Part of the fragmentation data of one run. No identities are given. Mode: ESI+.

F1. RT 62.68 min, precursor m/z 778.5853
[365.3798,0.29]|[387.4177,0.37]|[390.3005,0.46]|[392.3361,1.00]|[593.7218,0.27]|[637.7321,0.52]|[653.7436,0.31]|[654.7852,0.60]|[743.8071,0.41]|[760.7991,0.52]

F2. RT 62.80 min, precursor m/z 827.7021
[184.0311,1.00]|[185.0244,0.14]|[643.6169,0.04]|[687.6878,0.11]|[785.6575,0.04]|[810.7363,0.28]

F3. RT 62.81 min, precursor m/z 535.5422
[95.0849,0.15]|[97.1006,0.17]|[109.1007,0.28]|[111.1163,0.19]|[123.1164,0.32]|[137.1321,0.19]|[149.1320,0.13]|[151.1476,0.14]|[517.5354,0.13]|[535.5475,1.00]

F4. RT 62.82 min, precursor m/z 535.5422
[123.1598,0.05]|[149.1515,0.04]|[191.2433,0.04]|[459.4804,0.04]|[475.5655,0.03]|[477.5734,0.04]|[479.4777,0.04]|[493.5435,0.06]|[499.5651,0.20]|[517.5632,1.00]

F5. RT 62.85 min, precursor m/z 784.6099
[95.0849,0.05]|[109.1007,0.03]|[184.0727,0.60]|[294.3142,0.04]|[295.3176,0.04]|[391.3193,0.51]|[392.3225,1.00]|[393.3255,0.65]|[394.2972,0.08]|[643.6002,0.18]

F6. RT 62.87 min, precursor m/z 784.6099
[184.0899,0.05]|[391.4660,0.19]|[392.3646,0.83]|[393.3065,1.00]|[394.2667,0.40]|[643.6138,0.77]|[765.8682,0.06]|[766.6763,0.27]

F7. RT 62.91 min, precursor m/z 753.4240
[362.2819,0.33]|[364.3011,0.41]|[365.2643,0.26]|[392.3074,0.96]|[393.3215,0.53]|[612.6143,0.62]|[696.5732,0.65]|[697.5737,0.67]|[734.6741,0.33]|[735.6656,1.00]

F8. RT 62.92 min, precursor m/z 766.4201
[109.1004,0.04]|[121.1000,0.03]|[123.1157,0.03]|[124.9989,0.06]|[184.0726,1.00]|[264.2659,0.04]|[283.2641,0.05]|[294.3141,0.45]|[295.3178,0.38]|[340.3206,0.18]

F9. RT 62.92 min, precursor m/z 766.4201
[184.1180,0.99]|[295.3578,0.64]|[340.3617,0.91]|[581.6858,0.75]|[625.6698,0.94]|[668.6762,0.51]|[723.6757,0.58]|[747.8703,0.47]|[748.8173,1.00]|[749.7556,0.78]

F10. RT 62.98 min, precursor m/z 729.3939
[310.3152,0.06]|[333.2761,0.12]|[334.3459,0.11]|[342.0099,0.24]|[342.9816,0.15]|[503.9567,0.07]|[671.8176,0.07]|[710.5275,0.14]|[711.8250,1.00]|[712.4485,0.83]

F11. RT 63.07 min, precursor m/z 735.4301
[184.0779,0.87]|[185.0148,0.06]|[322.0179,0.85]|[361.3644,0.33]|[379.3843,1.00]|[716.8269,0.08]|[718.2925,0.97]

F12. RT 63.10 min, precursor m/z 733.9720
[184.0728,1.00]|[185.0765,0.11]

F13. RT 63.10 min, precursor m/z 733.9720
[184.0777,1.00]|[185.0717,0.05]|[592.6462,0.03]|[673.7888,0.04]|[675.7224,0.07]|[677.5743,0.06]|[697.8471,0.03]|[715.7963,0.22]|[716.8019,0.05]

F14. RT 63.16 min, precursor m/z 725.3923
[333.3416,0.25]|[339.9933,0.23]|[351.3676,1.00]|[707.4843,0.12]|[708.3647,0.54]

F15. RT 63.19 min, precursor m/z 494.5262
[228.2313,0.02]|[238.2528,0.02]|[240.2674,0.02]|[242.2472,0.11]|[256.2625,0.04]|[270.2781,0.05]|[284.2936,0.04]|[294.3141,0.02]|[476.5184,0.03]|[494.5210,1.00]

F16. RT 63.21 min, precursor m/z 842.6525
[184.0600,1.00]|[184.9619,0.03]|[657.6385,1.00]|[799.6898,0.11]|[824.8684,0.07]

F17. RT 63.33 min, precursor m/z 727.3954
[334.4019,0.06]|[340.0690,0.13]|[341.1048,0.07]|[342.1163,0.09]|[351.3347,0.78]|[352.4168,0.27]|[708.8846,0.16]|[710.3315,1.00]

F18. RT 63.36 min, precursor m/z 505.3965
[123.1200,0.10]|[137.1003,0.09]|[151.1383,0.12]|[165.1853,0.08]|[193.2265,0.09]|[223.1025,0.07]|[421.5146,0.08]|[486.5490,0.12]|[487.5680,1.00]|[488.5942,0.09]

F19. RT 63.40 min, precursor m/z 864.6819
[184.0936,1.00]|[578.5099,0.04]|[679.6145,0.15]|[681.6609,0.05]|[723.7320,0.08]|[777.7422,0.03]|[805.0339,0.04]|[805.7611,0.13]|[846.9741,0.04]

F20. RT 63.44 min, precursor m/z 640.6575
[296.3364,0.25]|[464.5462,0.07]|[468.5116,0.15]|[482.5265,0.18]|[496.5227,0.18]|[510.5513,0.16]|[524.5690,0.16]|[538.6101,0.14]|[552.6138,0.08]|[622.7106,1.00]

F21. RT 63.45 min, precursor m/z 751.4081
[340.0147,0.14]|[371.0562,0.15]|[373.0855,0.08]|[377.3678,0.13]|[390.2878,0.08]|[566.2092,0.07]|[695.6645,0.13]|[732.8352,0.07]|[733.8322,0.26]|[734.4666,1.00]

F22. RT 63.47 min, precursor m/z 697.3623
[311.2934,1.00]|[312.2971,0.22]|[641.5044,0.11]

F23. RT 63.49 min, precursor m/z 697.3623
[309.3454,0.06]|[310.3767,0.06]|[311.3454,1.00]|[312.3124,0.20]|[323.3066,0.24]|[340.2177,0.05]|[641.6156,0.27]|[678.7187,0.09]|[679.7197,0.24]|[680.4739,0.23]

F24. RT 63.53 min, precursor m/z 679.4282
[109.1001,0.15]|[184.0726,0.13]|[280.2634,0.14]|[281.2652,0.11]|[311.6705,0.09]|[411.2456,0.09]|[455.1808,0.13]|[511.2400,1.00]|[619.6578,0.10]|[623.4075,0.14]

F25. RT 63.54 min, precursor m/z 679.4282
[567.3231,0.28]|[623.3957,1.00]|[624.0645,0.04]|[660.8042,0.04]|[661.7259,0.11]

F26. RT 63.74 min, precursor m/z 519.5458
[123.1254,0.09]|[165.1193,0.09]|[309.3255,0.07]|[351.3652,0.09]|[393.4506,0.09]|[435.4847,0.14]|[461.5299,0.23]|[477.5216,0.10]|[483.5102,0.08]|[501.5463,1.00]

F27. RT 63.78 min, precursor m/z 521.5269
[177.2014,0.07]|[191.2240,0.05]|[437.4347,0.04]|[463.5062,0.62]|[465.5094,0.04]|[471.5177,0.28]|[485.5210,0.14]|[489.5446,0.27]|[503.5563,1.00]|[504.5748,0.07]

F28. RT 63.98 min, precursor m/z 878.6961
[184.0240,1.00]|[185.0210,0.04]|[737.6774,0.12]|[860.8176,0.05]

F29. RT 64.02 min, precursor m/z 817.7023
[184.0635,1.00]|[185.0668,0.23]|[186.0691,0.08]|[799.8719,0.29]

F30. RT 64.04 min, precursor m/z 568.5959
[254.2834,0.02]|[267.2674,0.28]|[268.2710,0.35]|[269.2738,0.09]|[296.3300,0.14]|[300.3250,0.03]|[508.5439,0.02]|[522.5590,0.04]|[550.5898,0.04]|[568.5997,1.00]

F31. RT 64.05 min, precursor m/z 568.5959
[268.3183,1.00]|[269.2836,0.13]|[506.6590,0.03]|[508.6108,0.04]|[522.6534,0.08]|[549.7137,0.04]|[550.6910,0.17]

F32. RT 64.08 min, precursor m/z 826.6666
[184.0366,1.00]|[685.6431,0.24]|[766.6144,0.05]|[767.6528,0.12]|[808.8191,0.04]

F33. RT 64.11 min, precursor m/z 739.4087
[340.0100,0.20]|[347.3327,0.32]|[365.3390,1.00]|[370.3842,0.06]|[614.7216,0.03]|[683.5797,0.04]|[720.9885,0.05]|[722.2900,0.53]

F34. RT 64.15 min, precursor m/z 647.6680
[151.1152,0.18]|[165.1514,0.12]|[179.1686,0.10]|[193.1936,0.25]|[289.2399,0.14]|[341.3390,0.13]|[591.4045,0.21]|[603.7304,0.09]|[611.6685,0.33]|[629.6758,1.00]

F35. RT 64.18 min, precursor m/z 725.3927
[333.3004,0.28]|[339.9718,0.24]|[351.3448,1.00]|[364.2925,0.08]|[365.2787,0.07]|[508.5232,0.09]|[669.4559,0.27]|[706.8049,0.37]|[707.8312,0.69]|[708.4489,0.38]

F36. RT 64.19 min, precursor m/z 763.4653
[184.0416,0.21]|[321.9881,0.20]|[389.4055,0.42]|[407.4163,1.00]|[578.6038,0.05]|[621.7047,0.05]|[622.6786,0.05]|[744.8305,0.05]|[746.2848,0.42]

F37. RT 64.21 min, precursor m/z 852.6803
[184.0284,1.00]|[482.5552,0.11]|[483.5742,0.04]|[711.6613,0.21]|[792.5807,0.05]|[793.6439,0.06]|[834.8933,0.06]|[835.5708,0.07]

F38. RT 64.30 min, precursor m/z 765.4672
[324.0389,0.18]|[389.3697,0.30]|[390.3974,0.19]|[391.4004,0.28]|[407.3563,0.82]|[408.4181,0.45]|[409.3938,0.67]|[580.5229,0.17]|[709.5841,0.24]|[748.1627,1.00]

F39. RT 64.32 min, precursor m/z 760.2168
[149.0444,0.16]|[184.0727,1.00]|[221.0835,0.11]|[281.0501,0.20]|[283.0474,0.10]|[299.0606,0.17]|[341.0162,0.11]|[343.0143,0.09]|[415.0352,0.10]|[417.0336,0.13]

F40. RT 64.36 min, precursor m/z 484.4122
[232.1854,1.00]|[233.1903,0.24]|[356.4258,0.18]|[466.4974,0.19]

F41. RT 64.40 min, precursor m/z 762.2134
[184.0609,0.97]|[281.0750,0.54]|[282.0084,0.43]|[283.0376,0.78]|[431.0944,0.51]|[433.1641,0.38]|[505.1517,1.00]|[506.1254,0.66]|[507.1060,0.99]|[620.6859,0.66]

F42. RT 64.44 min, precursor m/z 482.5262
[464.5381,0.88]|[465.5042,1.00]

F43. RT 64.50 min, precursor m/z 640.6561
[296.3537,0.10]|[352.4342,0.19]|[412.4587,0.29]|[436.5201,0.08]|[468.5350,0.20]|[482.5433,0.20]|[580.6478,0.08]|[594.6677,0.13]|[622.7195,1.00]|[623.6113,0.08]

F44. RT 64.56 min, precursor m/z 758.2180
[147.0651,0.19]|[149.0444,0.60]|[221.0836,0.48]|[225.0424,0.27]|[281.0503,1.00]|[299.0609,0.72]|[341.0167,0.68]|[355.0691,0.46]|[359.0275,0.52]|[415.0355,0.57]

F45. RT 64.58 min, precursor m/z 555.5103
[145.1110,0.08]|[158.0445,0.04]|[173.1465,0.28]|[201.1538,1.00]|[202.1277,0.07]|[219.1581,0.07]|[243.2025,0.06]|[536.9321,0.03]|[537.6434,0.11]|[538.6414,0.12]

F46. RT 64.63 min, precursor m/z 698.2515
[147.0651,0.12]|[149.0444,0.47]|[207.0317,0.21]|[221.0836,1.00]|[225.0423,0.61]|[239.0942,0.32]|[281.0501,0.39]|[295.1021,0.34]|[299.0608,0.29]|[369.1205,0.14]

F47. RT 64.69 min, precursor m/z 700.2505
[149.0444,0.55]|[221.0837,1.00]|[222.0843,0.26]|[223.0803,0.34]|[225.0423,0.61]|[227.0385,0.21]|[239.0942,0.32]|[281.0504,0.29]|[295.1020,0.23]|[299.0608,0.25]

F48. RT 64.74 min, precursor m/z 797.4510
[124.9994,0.04]|[184.0727,1.00]|[185.0760,0.05]|[264.2677,0.16]|[265.2709,0.12]|[266.2744,0.04]

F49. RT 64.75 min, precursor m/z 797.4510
[184.0332,0.06]|[423.4369,0.55]|[616.7085,0.06]|[738.7093,0.04]|[778.9263,0.09]|[780.3545,1.00]

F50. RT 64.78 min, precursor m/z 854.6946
[184.0255,1.00]|[185.0147,0.07]|[713.7299,0.48]|[836.9074,0.05]

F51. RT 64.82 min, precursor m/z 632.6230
[252.2680,0.12]|[253.2714,0.12]|[264.2678,0.87]|[265.2709,1.00]|[266.2742,0.27]|[282.2783,0.22]|[283.2815,0.26]|[613.6089,0.08]|[614.6136,0.07]|[632.6254,0.08]

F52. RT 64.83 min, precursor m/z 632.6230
[265.3111,0.44]|[266.2982,0.09]|[282.3074,0.05]|[283.2695,0.05]|[601.6993,0.12]|[602.6608,0.09]|[613.7290,1.00]|[614.6575,0.62]

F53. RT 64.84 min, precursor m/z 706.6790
[184.0726,1.00]|[327.0765,0.07]|[328.0814,0.04]|[453.2167,0.10]|[454.2212,0.16]|[579.3585,0.06]|[580.3604,0.24]|[706.6734,0.08]

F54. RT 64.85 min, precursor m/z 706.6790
[184.0770,0.26]|[407.2884,0.06]|[579.4565,0.30]|[580.4506,1.00]|[601.6064,0.12]|[630.6761,0.16]|[648.6866,0.30]|[671.6763,0.10]|[688.7003,0.45]|[689.6866,0.36]

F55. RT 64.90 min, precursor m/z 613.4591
[264.2677,1.00]|[265.2711,0.36]|[389.2098,0.09]|[445.2722,0.79]|[496.5441,0.15]|[500.3273,0.23]|[501.3347,0.96]|[539.3865,0.14]|[557.3976,0.80]|[613.4621,0.26]

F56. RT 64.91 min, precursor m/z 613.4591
[264.3149,0.34]|[265.2634,0.08]|[445.3103,0.03]|[501.3337,0.27]|[557.4111,1.00]|[594.6805,0.04]|[595.6649,0.04]

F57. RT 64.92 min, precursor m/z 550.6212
[300.3253,1.00]

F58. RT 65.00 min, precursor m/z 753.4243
[339.9748,0.19]|[361.3451,0.40]|[379.3975,1.00]|[697.6534,0.04]|[734.6161,0.04]|[735.7433,0.12]|[736.4114,0.34]

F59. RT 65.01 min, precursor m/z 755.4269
[340.0176,0.15]|[342.0590,0.16]|[361.4352,0.33]|[362.3918,0.15]|[363.4308,0.18]|[379.4432,1.00]|[380.4068,0.40]|[381.4600,0.75]|[736.8787,0.14]|[738.3481,0.94]

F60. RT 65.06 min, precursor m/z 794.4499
[95.0848,0.03]|[109.1008,0.04]|[184.0728,1.00]|[264.2678,0.16]|[313.1967,0.08]|[368.3513,0.11]|[495.4023,0.04]|[521.4196,0.04]|[577.5189,0.06]|[653.5506,0.06]

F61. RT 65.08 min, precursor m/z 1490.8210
[724.5088,1.00]|[735.5884,0.33]|[940.7010,0.33]|[1149.8165,0.61]|[1250.0375,0.78]|[1390.0759,0.56]|[1399.3033,0.47]|[1400.4487,0.63]|[1417.1536,0.44]|[1472.6084,0.76]

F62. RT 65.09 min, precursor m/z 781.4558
[390.3020,0.05]|[392.3620,0.07]|[393.2922,0.06]|[420.4354,0.03]|[639.6495,0.50]|[640.6661,1.00]|[724.6876,0.04]|[762.7518,0.07]|[763.7400,0.12]|[764.6619,0.05]

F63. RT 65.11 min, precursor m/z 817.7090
[184.0414,1.00]|[185.0464,0.10]|[632.6849,0.11]|[799.8635,0.18]

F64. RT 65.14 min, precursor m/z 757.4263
[342.0866,0.14]|[362.3844,0.19]|[363.4164,0.26]|[379.3215,0.16]|[380.3676,0.55]|[381.3508,0.83]|[382.4406,0.13]|[383.4250,0.13]|[739.6890,0.60]|[740.3802,1.00]

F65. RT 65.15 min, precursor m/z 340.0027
[104.0159,0.02]|[121.0185,0.02]|[130.9910,0.22]|[196.9826,0.07]|[216.9892,0.02]|[218.9844,0.04]|[230.0203,0.02]|[263.0108,0.02]|[276.0417,0.27]|[340.0037,1.00]

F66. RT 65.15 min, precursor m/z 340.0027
[104.0540,0.14]|[124.0990,0.03]|[131.0125,0.08]|[196.8525,0.10]|[219.0007,0.11]|[263.0523,0.18]|[276.0299,1.00]|[322.3314,0.08]

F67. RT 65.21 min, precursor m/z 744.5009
[184.1087,0.15]|[603.5745,1.00]|[646.8583,0.06]|[684.6926,0.06]|[686.8928,0.11]|[688.7021,0.05]|[708.8498,0.09]|[714.8730,0.04]|[725.9752,0.14]|[726.8426,0.79]

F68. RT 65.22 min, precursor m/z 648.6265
[193.2076,0.04]|[588.6726,0.03]|[592.4660,0.05]|[612.6417,0.09]|[630.6572,1.00]|[631.6516,0.06]

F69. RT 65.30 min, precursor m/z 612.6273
[262.2697,1.00]|[264.3140,0.11]|[357.1648,0.03]|[368.4566,0.08]|[594.6906,0.15]|[595.5656,0.04]

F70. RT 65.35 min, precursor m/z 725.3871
[333.3323,0.13]|[339.7595,0.20]|[351.3595,0.47]|[364.2398,0.13]|[365.2612,0.08]|[651.5488,0.07]|[669.5393,1.00]|[706.7285,0.12]|[707.6772,0.47]|[708.4291,0.28]

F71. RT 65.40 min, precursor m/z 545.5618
[123.0780,0.06]|[149.0857,0.05]|[167.1383,0.16]|[177.1898,0.06]|[191.2015,0.15]|[233.2142,0.05]|[487.5153,0.09]|[489.5066,0.04]|[527.5950,1.00]|[528.6122,0.12]

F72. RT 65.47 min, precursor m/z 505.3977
[109.0557,0.09]|[125.1496,0.06]|[137.1115,0.06]|[165.0755,0.07]|[193.2425,0.11]|[365.2957,0.04]|[421.5117,0.11]|[447.5128,0.05]|[449.4590,0.05]|[487.5515,1.00]

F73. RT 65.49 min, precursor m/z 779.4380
[339.9868,0.13]|[371.1064,0.08]|[405.4485,0.11]|[580.1259,0.05]|[594.3024,0.07]|[608.2104,0.06]|[622.2101,0.05]|[744.7693,0.05]|[760.8152,0.07]|[762.3479,1.00]

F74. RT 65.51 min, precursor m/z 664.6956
[109.1007,0.05]|[352.3925,0.06]|[439.2007,0.09]|[440.2053,0.14]|[495.2643,0.40]|[496.2673,1.00]|[551.3257,0.17]|[552.3301,0.74]|[608.3936,0.26]|[646.6852,0.43]

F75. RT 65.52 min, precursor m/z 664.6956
[551.4191,0.03]|[552.3683,0.13]|[606.8658,0.03]|[607.6146,0.16]|[608.4491,1.00]|[609.4686,0.04]|[629.6017,0.06]|[646.6738,0.43]|[647.6167,0.27]

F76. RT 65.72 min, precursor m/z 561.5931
[123.1073,0.06]|[151.1582,0.05]|[193.2341,0.05]|[365.3427,0.05]|[477.5438,0.06]|[503.6103,0.07]|[525.5819,0.09]|[543.0067,0.08]|[543.6550,1.00]|[544.6321,0.05]

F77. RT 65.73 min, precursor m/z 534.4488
[268.3161,0.13]|[284.3436,0.31]|[476.5282,0.17]|[506.7547,0.09]|[515.7219,0.14]|[516.6024,1.00]|[517.5253,0.20]

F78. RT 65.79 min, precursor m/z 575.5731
[309.2861,0.10]|[323.3065,0.11]|[337.3065,0.11]|[351.3971,0.11]|[365.3643,0.10]|[379.3207,0.10]|[435.3753,0.10]|[539.5881,0.11]|[557.5969,1.00]|[575.5779,0.60]

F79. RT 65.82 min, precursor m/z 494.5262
[370.4586,0.54]|[439.3254,0.76]|[476.4410,1.00]

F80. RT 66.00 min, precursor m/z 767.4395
[184.1097,0.05]|[339.9775,0.19]|[365.3688,0.09]|[375.3520,0.31]|[393.3603,1.00]|[669.5681,0.04]|[711.5961,0.26]|[748.7982,0.09]|[749.7684,0.43]|[750.5787,0.31]

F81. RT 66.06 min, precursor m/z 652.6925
[352.3402,0.05]|[616.7741,0.08]|[634.7748,1.00]|[635.7856,0.36]

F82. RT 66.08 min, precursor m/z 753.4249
[339.9706,0.20]|[361.3410,0.37]|[379.3259,1.00]|[392.3663,0.04]|[393.2964,0.04]|[695.6933,0.03]|[696.6379,0.12]|[697.6830,0.20]|[734.8163,0.08]|[736.1545,0.69]

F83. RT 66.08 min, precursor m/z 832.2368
[149.0444,0.35]|[184.0728,0.60]|[221.0836,0.52]|[281.0502,0.50]|[285.0087,0.24]|[299.0608,0.38]|[341.0167,0.29]|[355.0689,1.00]|[359.0273,0.21]|[415.0353,0.24]

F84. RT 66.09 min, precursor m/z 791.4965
[322.0222,0.22]|[417.4697,0.24]|[418.4622,0.47]|[435.4500,0.41]|[436.4849,1.00]|[606.8611,0.07]|[607.7383,0.24]|[773.7972,0.08]|[774.7663,0.15]|[775.5598,0.26]

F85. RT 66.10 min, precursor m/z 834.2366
[149.0443,0.48]|[221.0835,0.64]|[225.0421,0.25]|[281.0501,0.51]|[283.0471,0.23]|[299.0603,0.38]|[341.0164,0.22]|[355.0687,1.00]|[356.0690,0.46]|[357.0662,0.70]

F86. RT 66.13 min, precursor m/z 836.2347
[149.0443,0.44]|[184.0728,0.87]|[221.0836,0.49]|[281.0502,0.38]|[283.0471,0.35]|[299.0609,0.32]|[355.0687,0.50]|[356.0692,0.45]|[357.0665,1.00]|[358.0665,0.35]

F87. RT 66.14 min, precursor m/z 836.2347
[355.0534,0.29]|[356.0917,0.30]|[357.0613,0.58]|[358.0961,0.22]|[359.0223,0.19]|[361.2469,0.13]|[474.4446,0.13]|[476.4338,1.00]|[651.6556,0.19]|[818.8468,0.29]

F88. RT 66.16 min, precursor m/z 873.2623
[124.9993,0.04]|[184.0726,1.00]|[185.0763,0.16]|[186.0777,0.05]|[274.9684,0.05]|[309.2740,0.03]

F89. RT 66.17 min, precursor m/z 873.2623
[183.9967,0.25]|[599.5120,0.37]|[687.5932,0.58]|[688.6427,1.00]|[812.7647,0.21]|[813.8130,0.45]|[814.6749,0.24]|[817.7881,0.15]|[854.8397,0.99]|[855.8857,0.78]

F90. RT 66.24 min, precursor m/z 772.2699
[147.0653,0.12]|[149.0444,0.41]|[207.0319,0.18]|[221.0838,1.00]|[225.0424,0.55]|[239.0943,0.32]|[281.0503,0.38]|[295.1022,0.26]|[299.0610,0.28]|[355.0691,0.11]

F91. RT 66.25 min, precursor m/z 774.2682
[149.0443,0.49]|[184.0727,0.48]|[207.0317,0.20]|[221.0836,1.00]|[222.0841,0.25]|[223.0803,0.22]|[225.0423,0.53]|[239.0941,0.32]|[281.0501,0.31]|[299.0608,0.26]

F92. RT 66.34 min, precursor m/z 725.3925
[333.3405,0.26]|[339.9445,0.25]|[351.3541,1.00]|[364.2899,0.20]|[594.6874,0.17]|[668.7340,0.16]|[669.6264,0.60]|[706.9199,0.33]|[707.8152,0.71]|[708.4764,0.52]

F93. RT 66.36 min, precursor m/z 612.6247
[191.1801,0.25]|[356.1979,0.14]|[357.0418,0.17]|[547.7012,0.26]|[549.6863,0.14]|[559.7309,0.17]|[577.6691,0.27]|[593.7263,0.16]|[594.6575,1.00]|[595.5695,0.24]

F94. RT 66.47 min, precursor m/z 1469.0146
[561.3307,0.24]|[744.5256,0.30]|[793.7529,0.46]|[822.5658,0.23]|[893.6816,0.41]|[894.8472,0.35]|[1385.6117,0.24]|[1437.0731,0.31]|[1451.2091,1.00]|[1460.4408,0.27]

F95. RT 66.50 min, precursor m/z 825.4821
[184.0727,1.00]|[185.0763,0.10]|[587.2905,0.08]|[643.3535,0.08]|[657.3674,0.10]|[713.4299,0.91]|[769.4928,0.71]

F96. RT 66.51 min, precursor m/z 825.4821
[184.0773,0.04]|[451.4969,0.63]|[699.4980,0.08]|[713.5350,0.07]|[767.8389,0.05]|[769.5992,0.87]|[806.7384,0.07]|[808.3773,1.00]

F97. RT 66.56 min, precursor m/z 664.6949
[309.2778,0.64]|[337.3091,0.43]|[440.2055,0.08]|[495.2638,0.32]|[496.2673,0.85]|[551.3249,0.16]|[552.3303,0.77]|[608.3934,0.32]|[646.6693,0.11]|[664.6924,1.00]

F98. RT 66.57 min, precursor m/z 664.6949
[309.2961,0.12]|[552.4060,0.11]|[607.6203,0.14]|[608.4952,1.00]|[629.6561,0.04]|[646.7388,0.41]|[647.6800,0.18]

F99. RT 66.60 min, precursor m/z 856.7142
[184.0397,0.80]|[715.6884,1.00]|[838.8154,0.07]

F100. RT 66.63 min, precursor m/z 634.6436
[252.2678,0.09]|[253.2712,0.12]|[264.2676,0.70]|[265.2709,1.00]|[266.2741,0.33]|[268.2989,0.06]|[282.2781,0.14]|[283.2813,0.20]|[284.2842,0.08]|[616.6322,0.08]

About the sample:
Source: Homo sapiens
Mass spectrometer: LTQ Orbitrap Velos
Study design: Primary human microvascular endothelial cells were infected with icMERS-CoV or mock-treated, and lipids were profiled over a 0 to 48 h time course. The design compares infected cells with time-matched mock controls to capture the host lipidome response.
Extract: MPLEx chloroform phase (lipids)
Material: primary human microvascular endothelial cells
Time: 48 h
Treatment: mock infection
Method: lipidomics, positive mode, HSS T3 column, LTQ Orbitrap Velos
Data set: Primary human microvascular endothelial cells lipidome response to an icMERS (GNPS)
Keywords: omics, lipidomics, MERS-CoV
